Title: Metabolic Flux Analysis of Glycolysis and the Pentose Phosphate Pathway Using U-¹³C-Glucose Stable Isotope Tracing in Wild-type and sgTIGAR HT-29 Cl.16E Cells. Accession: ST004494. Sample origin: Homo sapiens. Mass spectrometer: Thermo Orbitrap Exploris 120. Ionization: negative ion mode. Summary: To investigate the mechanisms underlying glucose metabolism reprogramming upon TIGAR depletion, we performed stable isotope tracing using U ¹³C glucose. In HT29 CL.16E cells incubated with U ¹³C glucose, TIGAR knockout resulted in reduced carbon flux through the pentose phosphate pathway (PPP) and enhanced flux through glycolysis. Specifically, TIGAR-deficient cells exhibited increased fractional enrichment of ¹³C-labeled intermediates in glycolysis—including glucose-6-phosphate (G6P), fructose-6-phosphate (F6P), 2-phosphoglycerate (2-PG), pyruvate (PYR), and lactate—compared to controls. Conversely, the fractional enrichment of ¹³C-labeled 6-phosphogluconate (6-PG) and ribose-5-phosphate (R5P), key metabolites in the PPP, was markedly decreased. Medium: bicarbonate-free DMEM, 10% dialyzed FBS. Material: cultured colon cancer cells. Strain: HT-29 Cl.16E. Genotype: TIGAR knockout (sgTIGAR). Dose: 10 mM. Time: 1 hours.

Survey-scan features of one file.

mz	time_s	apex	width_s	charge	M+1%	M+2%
141.0170	254	3.8e8	1	1	5	-
306.0264	254	3.0e7	12	1	23	-
635.0402	254	1.1e7	10	1	17	-
70.3376	254	1.2e7	4	-	-	-
305.0116	255	2.4e6	6	-	-	-
920.5472	255	1.9e6	6	-	-	-
141.0169	255	3.9e8	5	-	-	-
1043.0501	255	7.7e6	11	-	-	-
470.0325	256	3.2e7	12	-	-	-
1014.0294	256	2.4e6	2	-	-	-
143.0212	256	4.2e6	12	-	-	-
142.0202	257	1.7e7	2	-	-	-
141.0170	258	4.0e8	4	-	-	-
973.0280	258	2.6e6	11	-	-	-
649.0093	258	2.4e6	15	-	-	-
518.0275	258	2.0e6	2	-	-	-
574.9936	259	2.7e6	12	-	-	-
108.0125	259	1.9e6	2	-	-	-
738.9995	259	4.9e6	14	1	24	-
79.4492	259	6.4e6	3	-	-	-
903.0056	259	5.1e6	15	-	-	-
656.9965	259	4.1e6	17	-	-	-
731.0122	260	2.2e6	14	1	27	-
932.0266	260	1.9e6	8	-	-	-
821.0027	260	5.5e6	15	-	-	-
985.0083	260	4.9e6	13	-	-	-
141.0170	261	3.1e8	4	-	-	-
567.0063	262	2.0e6	17	-	-	-
341.1089	262	2.8e6	3	1	13	-
79.4492	263	2.2e6	1	-	-	-
118.0510	263	2.8e6	4	-	-	-
246.0417	264	2.1e6	7	-	-	-
141.0169	265	1.5e8	4	-	-	-
118.0510	268	2.0e6	1	-	-	-
118.0510	269	2.1e6	1	-	-	-
141.0169	270	5.4e7	2	1	6	-
74.0247	270	4.6e6	1	-	-	-
74.0248	272	1.6e7	1	1	4	-
146.9660	272	2.0e6	2	-	-	-
74.0247	272	1.9e7	1	1	3	8
156.0278	272	4.0e6	2	1	5	5
145.0619	272	1.2e7	1	1	5	-
118.0510	272	3.0e6	4	1	5	-
171.0387	272	2.7e6	2	1	4	-
165.0404	272	2.0e6	2	-	-	-
195.0510	272	1.4e7	3	1	7	2
88.0404	272	4.1e6	1	1	4	-
128.0353	272	2.0e6	1	-	-	-
74.0248	273	2.1e7	1	1	3	7
245.0432	273	1.7e7	2	1	7	2
239.0398	273	2.2e6	2	1	7	-
145.0619	273	5.4e7	1	-	-	-
127.0513	273	1.4e7	1	-	-	-
242.0759	273	6.1e6	2	1	9	7
230.0394	273	2.8e7	4	1	6	2
154.0622	273	1.3e7	2	1	8	-
286.1021	273	3.0e6	2	1	8	-
227.0650	273	5.5e6	2	-	-	-
322.1133	273	3.6e6	4	1	14	2
211.0013	273	2.0e6	2	1	7	-
145.0619	274	1.4e8	1	1	5	2
128.0354	274	8.2e6	2	1	6	1
167.0438	274	2.0e6	1	1	7	-
313.1130	274	6.7e7	3	1	11	3
109.0408	274	5.9e6	3	1	6	2
481.1640	275	2.4e6	2	1	17	9
167.0438	275	2.2e6	1	1	7	-
141.0170	276	1.6e7	2	-	-	-
141.0170	277	1.8e7	6	-	-	-
146.9660	278	3.0e6	3	-	-	-
305.0231	278	2.1e6	5	1	9	-
131.0462	280	1.5e7	1	1	3	1
154.0622	280	1.4e7	4	1	7	-
113.0357	280	8.7e6	2	-	-	-
145.0619	280	5.8e6	3	-	-	-
165.0405	280	2.5e6	5	-	-	-
216.0238	280	3.3e6	3	1	6	3
118.0510	280	2.1e6	1	1	5	-
299.0972	281	2.3e6	2	1	12	5
131.0462	281	1.8e7	2	1	5	3
102.0561	281	7.5e6	1	-	-	-
285.0817	281	7.4e6	2	1	8	6
114.0197	281	4.0e6	2	1	3	3
308.0977	281	2.0e6	2	1	13	-
242.0799	281	4.7e7	3	1	8	1
316.1167	282	1.4e7	3	1	12	2
258.0707	282	1.3e7	2	1	12	4
113.0357	282	7.7e6	2	1	6	-
104.0353	282	4.3e7	1	-	-	-
74.0248	282	1.9e7	1	1	3	-
102.0561	282	1.2e7	2	1	4	-
361.1381	282	2.3e6	2	1	15	3
72.0091	283	1.9e6	2	-	-	-
231.0598	283	2.9e7	2	1	13	4
74.0248	283	1.9e7	1	-	-	-
234.0699	283	5.2e6	2	1	7	2
107.0454	283	4.6e6	1	-	-	-
281.0867	283	2.5e6	3	1	15	2
104.0353	283	4.6e7	1	1	7	1
104.0354	284	2.7e7	1	-	-	-
74.0248	284	1.8e7	2	-	-	-
189.0129	284	7.0e6	3	1	6	3
180.0594	286	2.0e6	1	-	-	-
87.0087	287	2.3e6	1	-	-	-
154.0622	288	6.8e6	2	-	-	-
215.0328	288	4.2e6	3	1	8	37
195.0510	288	1.9e6	3	-	-	-
179.0561	288	9.5e7	2	1	0	1
239.0772	288	1.1e7	2	1	9	2
161.0456	288	1.0e7	2	1	7	1
180.0595	288	6.4e6	2	1	3	2
87.0087	288	2.5e6	1	1	4	-
141.0170	290	8.8e6	4	-	-	-
146.9660	293	2.3e6	6	-	-	-
146.9660	299	2.1e6	11	-	-	-
292.0804	300	2.0e6	3	1	2	4
141.0170	303	5.8e6	2	-	-	-
141.0171	305	5.5e6	1	-	-	-
214.0486	307	8.8e7	2	1	0	1
299.0262	307	6.4e6	3	1	6	2
215.0519	307	5.0e6	2	1	21	-
296.0517	307	2.2e6	3	1	9	2
451.0864	307	5.4e6	2	1	12	3
140.0118	307	2.2e6	2	-	-	-
146.9660	309	2.1e6	8	-	-	-
141.0170	311	5.0e6	12	-	-	-
146.9660	316	1.9e6	4	-	-	-
540.0538	320	1.7e7	3	1	16	4
662.1019	320	8.3e6	3	1	23	5
545.0706	320	2.0e6	3	1	14	4
102.0561	320	3.7e6	1	-	-	-
168.0278	320	2.6e6	1	-	-	-
148.0525	321	3.6e7	1	1	2	1
191.0197	321	6.4e6	1	-	-	-
831.1374	321	2.0e6	2	1	37	32
337.0630	321	3.9e6	2	1	13	4
183.9707	321	2.9e6	2	1	6	20
100.9336	321	2.2e6	3	-	-	-
315.0810	321	1.1e7	2	1	13	2
317.0878	321	4.3e6	2	1	18	18
183.9707	321	2.7e6	2	1	6	22
146.0459	322	2.3e8	2	1	0	1
102.0561	322	3.9e7	2	-	-	-
147.0492	322	1.5e7	2	1	13	29
103.0594	322	8.1e6	2	-	-	-
150.0593	322	3.4e6	2	-	-	-
359.0448	322	2.6e6	2	1	10	-
200.9863	322	2.0e6	2	1	7	-
132.0303	322	6.0e7	1	-	-	-
128.0354	322	6.0e7	2	1	6	17
273.0381	322	2.1e7	2	1	9	2
115.0037	322	5.9e6	1	-	-	-
168.0278	322	3.2e6	3	1	8	-
202.0788	322	2.8e6	4	1	12	-
135.0403	322	2.3e6	1	-	-	-
88.0404	322	2.2e7	1	1	6	7
134.0369	322	1.1e7	1	-	-	-
301.0653	322	6.1e6	2	1	10	30
88.0404	322	2.4e7	1	1	5	6
71.0139	322	3.1e6	1	1	8	5
345.0292	322	2.0e6	2	1	15	23
323.0473	322	2.0e6	2	1	11	29
89.0437	323	3.6e6	2	-	-	-
132.0303	323	1.5e8	2	1	0	1
115.0037	323	1.3e7	2	1	6	10
133.0336	323	8.5e6	2	1	12	-
191.0197	323	7.0e6	3	1	8	-
135.0403	323	6.3e6	1	1	9	-
111.0088	323	4.0e6	4	-	-	-
114.0197	323	4.0e6	2	-	-	-
173.0092	323	2.7e6	2	1	6	-
193.0264	323	2.2e6	4	-	-	-
89.0438	323	3.0e6	2	-	-	-
287.0497	324	1.2e7	3	1	11	21
135.0404	324	5.0e6	2	-	-	-
331.0136	324	2.7e6	3	1	13	26
309.0317	324	2.5e6	2	1	16	23
141.0170	327	3.0e6	4	-	-	-
146.9660	329	2.0e6	4	-	-	-
146.9660	330	2.1e6	2	-	-	-
141.0170	331	3.4e6	7	1	5	-
117.0194	332	2.7e6	1	-	-	-
117.0193	333	1.4e7	2	1	6	13
73.0295	333	7.1e6	2	1	11	8
117.0194	334	1.5e7	1	1	5	12
73.0295	334	8.1e6	2	1	9	7
191.0197	335	2.8e6	1	1	8	27
201.0255	335	2.0e6	10	-	-	-
606.0741	335	2.0e8	2	1	20	6
612.0941	335	2.7e7	2	1	19	-
614.1007	335	1.7e7	2	1	12	4
611.0909	335	4.1e6	2	-	-	-
628.0561	336	1.1e7	2	1	19	5
302.5335	336	2.3e6	2	2	20	-
202.0788	336	2.2e6	2	1	13	-
141.0170	337	2.5e6	5	1	5	-
111.0088	338	1.9e6	2	-	-	-
318.0610	338	4.2e7	2	1	14	5
313.0443	338	2.9e7	2	1	12	3
632.1124	338	8.0e6	1	1	25	12
637.1292	338	5.9e6	2	1	29	14
191.0197	338	5.0e6	2	1	8	26
417.9863	338	3.4e6	1	1	16	7
96.9696	338	3.1e6	2	-	-	-
627.0957	338	2.8e6	1	1	22	11
340.0429	338	2.5e6	2	1	16	7
412.9695	338	2.3e6	2	1	11	4
316.0544	338	2.3e6	2	-	-	-
317.0577	338	2.2e6	2	-	-	-
111.0088	338	2.0e6	1	-	-	-
133.0143	339	2.3e6	2	1	6	7
147.0299	340	6.2e6	2	1	5	6
129.0194	340	4.5e6	2	1	6	-
191.0198	341	5.0e6	1	-	-	-
111.0088	341	1.9e6	1	-	-	-
333.0593	341	2.1e7	2	1	11	2
78.9590	341	5.0e7	1	-	-	-
96.9696	341	1.4e8	1	-	-	-
176.9359	341	8.7e7	1	-	-	-
414.8459	342	1.6e7	4	-	-	-
345.0088	342	2.4e6	5	-	-	-
98.9739	342	2.1e6	3	-	-	-
176.9359	342	1.4e8	3	1	0	2
78.9590	342	1.2e8	3	-	-	-
194.9465	342	4.8e7	4	1	0	2
158.9254	342	2.4e7	3	-	-	-
292.9234	342	4.1e6	5	-	-	-
202.0788	342	3.0e6	4	1	18	-
96.9696	343	2.1e8	1	1	0	-
216.9284	343	7.5e6	4	-	-	-
314.9054	343	6.1e6	5	-	-	-
198.9179	343	5.0e6	4	-	-	-
512.8228	343	3.1e6	5	-	-	-
278.9497	343	3.0e6	4	1	5	-
334.8797	343	2.9e6	4	1	6	-
436.8278	343	2.0e6	4	-	-	-
236.9027	343	2.9e6	4	-	-	-
78.9591	344	6.6e7	1	-	-	-
178.8843	344	2.6e6	5	-	-	-
78.9591	345	5.3e7	1	-	-	-
196.8949	345	1.5e7	8	-	-	-
96.9696	346	8.0e7	2	-	-	-
613.1399	346	5.8e6	2	1	24	8
388.0650	346	3.9e6	2	1	12	4
616.1500	346	3.4e6	2	1	20	8
391.0751	347	2.4e6	2	1	10	-
78.9591	348	1.9e7	3	-	-	-
133.0143	348	2.5e7	1	-	-	-
135.0209	348	2.9e6	1	-	-	-
571.0678	349	5.6e7	2	1	11	4
565.0477	349	3.6e6	2	1	20	6
576.0846	349	3.4e6	2	1	10	9
570.0646	349	3.0e6	2	-	-	-
71.0139	349	2.3e6	2	-	-	-
426.0221	350	2.0e7	2	1	12	3
431.0388	350	4.4e6	2	1	21	7
168.9812	350	4.3e6	1	-	-	-
78.9590	350	4.0e7	1	1	0	1
96.9697	350	1.3e7	1	-	-	-
210.0285	350	9.5e6	1	1	7	2
133.0143	350	3.5e7	4	1	6	12
115.0037	350	1.2e7	4	1	6	12
71.0139	350	2.6e6	7	-	-	-
78.9590	350	5.1e7	2	1	0	1
210.0285	350	1.4e7	2	1	5	1
176.9359	350	4.5e6	4	-	-	-
192.0180	350	3.6e6	2	1	4	-
843.1358	350	2.3e6	2	1	20	7
120.9809	350	2.1e6	2	-	-	-
111.0088	350	2.0e6	1	-	-	-
78.9591	351	4.8e7	1	1	0	1
421.0643	351	1.1e7	2	1	8	3
289.9949	351	4.5e6	2	1	6	3
632.1001	351	4.2e6	2	1	14	4
111.0088	352	2.3e6	3	-	-	-
96.9696	352	1.0e7	2	-	-	-
191.0197	352	5.5e6	4	1	9	30
115.0037	353	7.2e6	2	-	-	-
133.0143	353	2.3e7	4	-	-	-
135.0209	354	2.2e6	2	-	-	-
96.9696	355	3.5e6	2	-	-	-
78.9591	355	2.7e6	3	-	-	-
129.0194	356	2.7e6	2	-	-	-
85.0295	356	2.6e6	2	-	-	-
130.0227	356	2.5e6	2	1	16	16
86.0328	357	2.2e6	3	-	-	-
115.0038	357	5.2e6	1	-	-	-
96.9696	358	2.6e6	2	-	-	-
133.0143	358	1.4e7	2	-	-	-
78.9590	359	3.5e6	1	-	-	-
135.0209	359	2.9e6	4	-	-	-
201.0255	359	1.9e6	3	-	-	-
78.9590	359	4.7e6	1	-	-	-
71.0139	359	2.1e6	2	-	-	-
78.9590	360	6.6e6	2	-	-	-
115.0037	360	1.3e7	2	-	-	-
133.0143	361	3.4e7	5	-	-	-
189.0517	361	1.4e7	2	1	6	2
78.9590	361	1.1e7	4	-	-	-
135.0210	361	4.2e6	3	-	-	-
71.0139	361	2.3e6	2	-	-	-
608.2120	361	2.2e6	4	1	20	5
168.0431	361	2.6e7	5	1	5	1
242.0799	361	7.2e6	5	1	9	1
402.9949	361	3.3e6	3	1	10	3
203.0674	361	4.2e6	2	1	7	3
71.0139	361	2.5e6	6	-	-	-
115.0037	362	1.2e7	2	-	-	-
191.0197	362	4.2e6	5	1	9	2
96.9696	363	2.7e6	1	-	-	-
141.0170	363	1.9e6	11	-	-	-
78.9591	364	7.9e6	3	-	-	-
133.0143	364	2.5e7	5	-	-	-
78.9591	366	4.3e6	1	-	-	-
96.9696	366	2.4e6	1	-	-	-
115.0037	367	5.8e6	2	-	-	-
96.9696	367	2.4e6	1	-	-	-
265.0426	368	2.7e6	3	-	-	-
96.9696	368	2.4e6	2	-	-	-
96.9601	368	2.0e6	1	-	-	-
191.0197	369	1.1e7	1	1	8	25
111.0088	369	4.2e6	1	-	-	-
196.0365	369	2.0e6	1	-	-	-
259.8394	370	2.9e6	2	-	-	-
96.9601	370	8.1e7	1	1	0	5
194.9275	370	2.0e7	2	1	0	9
216.9094	370	2.5e6	2	-	-	-
191.0197	372	9.4e6	1	1	8	29
111.0088	372	3.7e6	1	-	-	-
133.0143	372	9.1e6	3	-	-	-
115.0038	373	2.4e6	2	-	-	-
191.0197	375	6.1e6	4	-	-	-
78.9590	375	2.8e6	7	-	-	-
111.0088	376	2.6e6	4	-	-	-
263.4753	376	1.3e7	4	2	24	-
201.0255	376	7.5e6	5	1	7	14
516.9731	376	3.9e6	3	2	44	-
410.9139	376	3.8e6	4	1	14	17
528.4582	376	2.0e6	3	1	27	-
519.4815	376	1.9e6	3	2	50	-
264.4740	376	1.9e6	4	2	21	-
505.9884	376	4.4e7	4	1	14	4
587.9789	376	2.3e7	4	1	28	12
511.0052	376	9.9e6	4	1	26	7
392.9033	376	7.0e6	4	1	14	14
592.9958	376	5.5e6	4	1	32	13
265.9837	376	3.3e6	4	2	34	-
527.9579	376	6.9e6	4	1	34	3
426.0222	376	4.7e6	5	-	-	-
134.0473	377	1.1e7	5	1	11	1
425.0806	379	1.4e7	4	1	14	9
191.0197	380	7.2e6	3	1	8	28
338.0665	380	3.9e6	2	1	12	5
111.0088	380	3.0e6	8	-	-	-
386.0333	380	2.8e6	3	1	13	9
354.0613	384	4.4e6	2	1	11	5
261.0728	384	2.3e6	3	1	11	3
742.0683	389	3.5e6	3	1	25	6
191.0197	392	4.2e6	1	-	-	-
191.0197	393	1.9e7	2	1	9	-
193.0264	393	9.0e6	2	-	-	-
111.0088	393	8.0e6	2	-	-	-
112.0122	393	2.1e6	2	-	-	-
117.0194	394	2.9e6	1	1	5	-
504.9433	395	3.6e6	4	1	10	5
482.9612	395	3.2e7	4	1	11	3
564.9518	395	6.0e6	5	1	24	14
111.0200	395	1.9e6	5	1	5	-
201.0255	395	1.9e6	3	1	9	-
402.9949	395	4.6e6	6	1	11	-
251.9617	395	2.5e6	6	2	18	-
487.9780	395	2.3e6	4	-	-	-
192.0231	396	2.2e6	4	1	8	-
112.0121	397	2.5e6	2	-	-	-
113.0155	397	2.4e6	5	-	-	-
193.0264	398	1.1e7	5	1	13	26
611.1445	398	9.2e7	4	1	23	11
305.0688	398	3.0e7	4	2	22	-
191.0197	398	2.5e7	5	-	-	-
111.0088	398	1.0e7	3	1	1	23
272.0888	398	4.9e6	4	1	14	6
304.0609	398	3.5e6	4	-	-	-
112.0122	398	2.7e6	6	-	-	-
306.0766	398	2.6e6	4	1	13	7
338.0487	398	2.6e6	3	1	9	9
306.0667	398	2.2e6	4	2	25	-
196.0365	399	2.5e6	6	-	-	-
614.1546	399	2.0e6	4	1	50	12
633.1266	399	6.8e6	5	1	23	12
655.1088	400	2.0e6	6	1	25	11
111.0088	401	9.3e6	4	-	-	-
133.0143	402	2.2e6	14	-	-	-
290.9677	408	3.0e6	3	1	6	3
111.0088	408	4.6e6	2	-	-	-
579.0270	409	1.9e7	4	1	17	5
402.9949	409	2.6e6	4	1	11	3
191.0197	409	1.1e7	5	1	8	-
111.0088	409	4.6e6	3	-	-	-
193.0264	409	4.4e6	5	1	14	-
585.0472	409	4.3e6	4	1	11	5
